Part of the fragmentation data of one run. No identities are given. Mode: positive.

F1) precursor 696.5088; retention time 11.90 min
295.1946|29
313.2052|100
314.2092|7
327.2213|8
331.2157|19
338.2371|6
366.2316|5
369.2311|12
415.2372|7

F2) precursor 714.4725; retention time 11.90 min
159.9819|14
173.9977|15
184.0183|24
188.0131|27
198.0338|27
202.0291|16
212.0495|37
226.0651|33
240.0809|32
254.0967|25
268.1122|20
308.1436|20
310.1591|82
311.1668|43
313.2739|81
329.1776|100
347.1881|18
403.2146|19

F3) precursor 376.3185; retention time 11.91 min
88.8992|7
89.9913|7
101.9371|7
131.9729|6
140.1032|6
193.8589|6
249.2988|8
267.2073|8
268.1436|6
324.7430|6
347.4142|7
376.3192|100

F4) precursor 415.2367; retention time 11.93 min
112.9912|3
131.0018|3
149.0123|2
295.1948|34
296.1981|3
313.2054|100
314.2086|8
327.2209|7
331.2159|14

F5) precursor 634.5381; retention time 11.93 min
304.2613|35
353.2664|100
354.2698|7

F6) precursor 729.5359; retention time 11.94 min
133.0349|4
143.0192|4
161.0296|100
162.0305|2
313.2743|8
315.2387|17
333.2492|25
334.2516|2
371.2645|93
371.2916|2
372.2661|10
399.2596|33
609.4944|8

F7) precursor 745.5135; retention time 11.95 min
295.1946|31
313.2053|100
314.2085|5
327.2208|7
331.2157|17
357.1471|4
369.2315|13
387.2421|6
415.2370|7

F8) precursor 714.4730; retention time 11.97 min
159.9819|16
170.0027|16
173.9977|16
184.0183|20
188.0132|31
198.0339|29
202.0289|14
212.0496|31
226.0652|31
240.0808|33
254.0965|28
268.1122|19
308.1437|20
310.1591|73
311.1668|36
313.2739|71
329.1775|100
347.1882|19

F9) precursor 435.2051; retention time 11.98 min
95.0863|8
123.1178|8
150.9709|8
150.9911|33
152.9857|100
166.9859|28
168.9804|75
170.9969|13
175.0072|9
179.0024|10
191.0017|12
194.9813|11
196.9751|58
205.0173|9
211.0801|11
218.7872|7
313.2762|28
383.4228|7

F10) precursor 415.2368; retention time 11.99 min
112.9912|3
131.0017|3
295.1947|34
296.1980|2
313.2053|100
314.2086|7
327.2209|7
331.2159|15

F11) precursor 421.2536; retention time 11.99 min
90.9769|100
100.8754|2
151.0019|9
152.8696|2
164.9855|4
165.9481|2
182.9507|24
301.2130|3
318.2040|12
334.2507|2
343.0495|2
353.2679|14

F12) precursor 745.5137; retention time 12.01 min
295.1945|32
313.2052|100
314.2086|6
327.2207|8
331.2156|18
357.1472|8
369.2314|13
387.2418|7
415.2370|7

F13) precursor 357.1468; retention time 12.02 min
59.0834|15
87.9562|15
102.9822|15
151.8562|17
264.0011|16
264.2292|16
312.8547|15
357.1497|100

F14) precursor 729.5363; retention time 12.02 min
143.0189|8
161.0296|97
162.0306|2
297.2292|2
313.2735|7
315.2374|15
329.2545|2
333.2486|26
371.2242|2
371.2645|100
372.2673|7
399.2593|42
609.4911|11

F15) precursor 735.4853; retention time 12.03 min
294.3525|2
295.1947|31
313.2050|100
314.2105|4
327.2235|7
331.2161|15
369.2337|11
387.2459|11
487.7782|2

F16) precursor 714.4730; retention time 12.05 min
159.9820|20
170.0038|13
173.9974|18
184.0181|25
188.0132|26
198.0341|31
212.0495|38
226.0653|34
240.0810|35
254.0968|25
268.1145|15
308.1433|19
310.1590|70
311.1668|36
313.2739|80
329.1776|100
347.1884|19
403.2167|14

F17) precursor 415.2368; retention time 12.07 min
112.9912|3
131.0017|3
149.0123|2
295.1947|33
296.1981|2
313.2053|100
314.2085|7
327.2209|7
331.2158|16

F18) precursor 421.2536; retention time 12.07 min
90.9769|100
122.1157|4
151.0013|14
169.0125|5
182.9509|52
301.2130|6
318.2019|6
353.2688|23

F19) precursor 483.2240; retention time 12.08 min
119.9407|18
142.1423|20
170.8427|17
198.9904|40
261.2981|19
307.1385|24
357.1495|100
425.2098|20
427.1888|23
456.2020|18
472.8929|18

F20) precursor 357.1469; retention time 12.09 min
50.9679|23
68.9533|23
77.9652|22
84.0815|23
96.8877|23
357.1499|100

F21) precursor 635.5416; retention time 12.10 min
51.9413|16
77.0328|15
104.9813|18
163.1818|16
304.2633|22
305.2677|17
353.2693|100
354.2728|66
382.3597|21

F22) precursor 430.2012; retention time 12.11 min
133.9662|27
145.9662|100
148.9908|23
151.9778|35
159.9820|56
160.9543|22
163.9771|30
170.0039|23
173.9973|66
184.0184|37
188.0131|62
191.9715|60
192.9795|53
198.0338|47
202.0287|27
212.0496|45
226.0654|38
329.1774|43

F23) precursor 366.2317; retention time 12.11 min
51.0232|5
77.9188|5
84.9603|14
92.9270|5
116.9634|4
181.8608|5
187.1264|4
190.8380|5
269.8811|4
280.9536|4
320.2255|37
336.2240|10
338.2367|100

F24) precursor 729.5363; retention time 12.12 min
106.9391|9
127.8705|9
161.0296|100
298.8137|9
333.2509|15
371.2639|84
382.3804|11
399.2626|38
512.4816|10
545.9464|11

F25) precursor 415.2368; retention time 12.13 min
112.9902|2
131.0007|3
295.1945|32
313.2052|100
314.2086|7
327.2209|7
331.2157|16

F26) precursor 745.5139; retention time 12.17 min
295.1945|35
313.2052|100
327.2235|5
331.2186|13
338.9994|4
357.1507|13
358.1507|4
369.2325|7
387.2433|4
619.0751|3

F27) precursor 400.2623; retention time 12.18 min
84.0814|2
123.1176|2
131.0196|3
133.0348|17
143.0198|3
161.0297|100
162.0320|17
163.0280|3
179.0411|3
202.1086|2
333.2504|3

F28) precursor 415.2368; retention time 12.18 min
119.0847|4
131.0016|2
149.0122|5
295.1946|27
313.2052|100
314.2085|8
327.2209|26
328.2240|2
331.2158|19
336.2208|3
345.2315|5

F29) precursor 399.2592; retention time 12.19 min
131.0199|2
133.0349|12
143.0198|3
161.0296|100
162.0315|5
333.2512|6

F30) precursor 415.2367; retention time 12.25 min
119.0866|7
131.0026|3
149.0124|5
295.1946|23
313.1758|3
313.2052|100
314.2085|8
327.2209|24
331.2161|20
336.2237|3
345.2323|6

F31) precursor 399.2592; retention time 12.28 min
52.9822|6
82.8994|5
133.0360|10
161.0297|100
223.9533|6
243.8250|6
256.7128|6
362.8925|7
387.7648|6

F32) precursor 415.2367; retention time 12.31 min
112.9918|2
119.0865|20
131.0024|3
295.1948|31
313.2052|100
314.2102|7
327.2228|4
331.2159|18

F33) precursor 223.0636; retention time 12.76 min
72.9405|91
122.0123|75
146.9635|100
190.1923|99

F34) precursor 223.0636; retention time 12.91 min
52.0505|73
61.9643|61
64.9333|66
97.0274|62
145.0654|100
147.1795|70
149.0246|91
185.1540|64

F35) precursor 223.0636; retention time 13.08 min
53.9859|57
77.9677|63
142.0097|69
209.0132|100

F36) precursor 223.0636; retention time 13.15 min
52.9177|74
54.9092|71
54.9278|60
85.8981|68
137.1215|78
148.9128|70
209.0131|100

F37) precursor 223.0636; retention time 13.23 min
65.9597|92
139.0351|93
181.0431|100
194.8422|85
198.9329|83

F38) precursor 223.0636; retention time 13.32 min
102.9700|67
124.9596|65
145.0656|77
174.9086|100
180.0946|70
196.7658|68
209.0128|88
210.9937|73

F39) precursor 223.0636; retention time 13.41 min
60.4191|9
65.0844|10
65.7398|11
72.4740|10
74.4640|11
89.2286|12
143.1745|10
146.9741|10
162.2920|11
173.5201|100

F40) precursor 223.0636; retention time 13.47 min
54.0392|33
91.8752|27
92.0224|31
117.0705|34
147.0739|27
168.0575|28
206.0074|27
209.0127|100

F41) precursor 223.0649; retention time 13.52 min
52.8068|8
55.8135|9
61.4357|8
72.5264|8
81.3922|8
117.5325|7
137.6077|8
173.5199|100
173.5289|22
184.4230|9
209.0121|10

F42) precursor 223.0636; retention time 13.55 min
52.7964|29
57.1051|27
96.8737|31
124.8023|30
173.5177|77
173.5264|100
209.0135|45

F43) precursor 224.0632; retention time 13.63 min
93.0706|100
93.9011|96
112.9157|86
119.1407|83
127.9211|85
172.0189|86
204.8678|93

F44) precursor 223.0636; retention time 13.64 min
60.0245|46
63.0053|43
133.8495|45
136.8337|47
145.0653|43
209.0129|100

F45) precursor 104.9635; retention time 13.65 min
59.0453|3
79.0216|3
81.0009|12
90.9455|3
90.9485|16
91.0576|100
93.0373|6
95.0162|23
95.0499|12
96.9960|19
103.0549|3
104.9640|3

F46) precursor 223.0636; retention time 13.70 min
55.9596|45
131.9877|60
179.0534|48
189.0342|47
192.9005|52
209.0132|100

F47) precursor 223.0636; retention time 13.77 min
52.7080|25
57.0024|24
88.4519|26
93.2760|21
133.1526|23
173.5209|100
209.0131|41
212.5174|22

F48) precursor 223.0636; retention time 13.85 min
51.9195|89
60.8973|90
96.0168|94
114.0622|99
121.0687|80
154.1616|79
160.0418|90
161.9368|100
209.0127|92
218.0421|85

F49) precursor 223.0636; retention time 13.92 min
181.0151|58
190.0358|59
196.9598|61
203.7950|63
209.0131|100

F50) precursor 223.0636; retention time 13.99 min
65.0188|85
68.0487|88
96.1211|100
96.1248|84
98.9635|92
209.0128|93

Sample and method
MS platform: Thermo Fusion
Material: metabolite standards
Run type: standard
Data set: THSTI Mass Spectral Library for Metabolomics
